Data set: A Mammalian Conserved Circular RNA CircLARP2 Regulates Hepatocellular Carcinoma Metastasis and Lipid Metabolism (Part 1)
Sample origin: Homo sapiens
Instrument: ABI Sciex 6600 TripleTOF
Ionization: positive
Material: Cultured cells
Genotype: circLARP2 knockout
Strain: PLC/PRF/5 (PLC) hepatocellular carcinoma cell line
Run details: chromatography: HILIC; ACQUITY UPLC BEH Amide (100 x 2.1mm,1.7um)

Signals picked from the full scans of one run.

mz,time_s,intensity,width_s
868.941,264,3.0e3,2
583.942,264,2.8e3,3
644.087,264,1.6e4,3
361.959,264,6.3e3,3
387.991,264,6.1e3,4
509.023,264,5.9e3,3
433.975,264,5.4e3,3
423.065,264,4.9e3,3
182.056,264,3.9e3,6
463.973,264,3.2e3,4
381.918,264,2.6e3,5
363.953,264,2.4e3,3
511.025,264,2.3e3,3
715.162,265,1.9e4,3
112.051,265,1.7e4,6
813.137,265,1.2e4,3
982.186,265,1.2e4,3
1053.262,265,1.1e4,2
580.094,265,1.0e4,3
494.139,265,9.5e3,3
717.161,265,8.5e3,3
886.210,265,8.1e3,2
459.068,265,6.6e3,4
815.136,265,6.4e3,3
550.110,265,5.1e3,3
263.978,265,5.0e3,3
411.044,265,4.9e3,4
155.563,265,4.8e3,5
325.091,265,3.8e3,5
663.193,265,3.5e3,3
514.976,265,3.4e3,3
366.001,265,3.1e3,2
684.025,265,2.7e3,2
602.081,265,2.6e3,3
628.113,265,2.2e3,3
530.137,266,1.5e4,3
361.089,266,9.1e3,4
221.185,266,5.2e3,5
562.070,266,4.3e3,3
452.989,266,3.8e3,3
